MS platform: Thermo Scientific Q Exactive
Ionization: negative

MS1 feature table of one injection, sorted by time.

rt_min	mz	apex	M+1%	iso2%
2.98	224.068	3.8e4	-	-
2.98	275.936	3.7e4	-	-
2.98	142.051	3.6e4	-	-
2.99	312.909	3.5e5	20	36
2.99	132.900	2.1e5	-	-
2.99	88.004	1.1e5	-	-
2.99	130.015	8.8e4	-	-
2.99	220.971	7.0e4	-	-
2.99	212.840	4.6e4	-	-
2.99	149.001	4.5e4	-	-
2.99	246.914	4.0e4	-	-
3.00	162.843	2.4e5	-	-
3.00	164.839	2.1e5	-	-
3.00	152.884	1.9e5	-	-
3.00	268.801	1.4e5	-	-
3.00	166.835	8.2e4	-	-
3.00	164.838	7.6e4	-	-
3.00	166.837	6.2e4	-	-
3.00	225.026	5.7e4	-	-
3.00	212.929	5.1e4	-	-
3.00	153.031	4.5e4	-	-
3.00	136.017	4.2e4	-	-
3.00	133.014	4.2e4	-	-
3.01	209.934	2.2e5	15	37
3.01	150.887	1.9e5	-	-
3.01	182.930	1.5e5	-	-
3.01	184.927	7.1e4	-	-
3.01	287.912	3.7e4	-	-
3.02	250.982	3.4e5	-	-
3.02	232.925	2.5e5	-	-
3.02	252.979	1.2e5	-	-
3.02	270.798	8.5e4	-	-
3.02	130.061	8.2e4	-	-
3.02	266.804	8.0e4	-	-
3.02	154.881	6.2e4	-	-
3.02	195.906	5.0e4	-	-
3.02	293.029	4.9e4	-	-
3.02	191.858	4.1e4	-	-
3.02	139.015	3.6e4	-	-
3.03	194.906	3.0e5	-	-
3.03	286.912	2.5e5	-	-
3.03	209.949	1.7e5	11	14
3.03	288.909	1.1e5	-	-
3.03	236.953	5.9e4	-	-
3.03	233.924	4.1e4	-	-
3.03	294.931	4.0e4	-	-
3.04	196.994	1.1e5	-	-
3.04	117.075	8.5e4	-	-
3.04	76.959	7.1e4	-	-
3.05	250.835	3.7e4	-	-
3.06	129.050	4.7e4	-	-
3.07	254.882	2.6e5	-	-
3.07	74.962	1.7e5	-	-
3.07	189.862	8.8e4	-	-
3.07	113.024	8.5e4	-	-
3.08	235.954	3.5e5	-	-
3.08	252.884	2.6e5	-	-
3.08	116.973	2.2e5	-	-
3.08	191.859	5.1e4	-	-
3.08	296.929	5.0e4	-	-
3.08	132.921	4.7e4	-	-
3.08	130.040	4.1e4	-	-
3.08	125.900	4.0e4	-	-
3.08	330.862	3.8e4	-	-
3.09	138.876	1.3e5	-	-
3.09	278.001	6.5e4	-	-
3.09	217.003	3.8e4	-	-
3.10	142.996	4.5e4	-	-
3.10	332.860	3.7e4	-	-
3.11	179.038	3.7e5	-	-
3.11	166.984	1.4e5	-	-
3.11	130.061	1.1e5	-	-
3.12	142.917	2.0e5	-	-
3.12	99.047	3.8e4	-	-
3.12	88.978	3.7e4	-	-
3.13	198.892	6.7e4	-	-
3.14	113.022	1.3e5	-	-
3.15	172.958	4.0e5	-	-
3.15	158.124	2.8e5	-	-
3.15	149.055	9.2e4	-	-
3.15	123.902	8.4e4	-	-
3.15	118.970	8.0e4	-	-
3.16	154.948	2.7e5	-	-
3.16	71.014	1.3e5	-	-
3.16	138.876	1.1e5	-	-
3.17	158.125	3.8e5	-	-
3.17	167.066	1.9e5	-	-
3.17	95.010	8.1e4	-	-
3.17	74.024	8.0e4	-	-
3.17	107.036	5.4e4	-	-
3.17	313.931	5.1e4	-	-
3.17	97.041	4.7e4	-	-
3.17	136.052	4.6e4	-	-
3.17	196.073	4.2e4	-	-
3.17	130.135	4.1e4	-	-
3.17	132.057	3.7e4	-	-
3.17	222.937	3.6e4	-	-
3.18	100.986	6.4e4	-	-
3.18	200.889	5.0e4	-	-
3.18	195.089	4.9e4	-	-
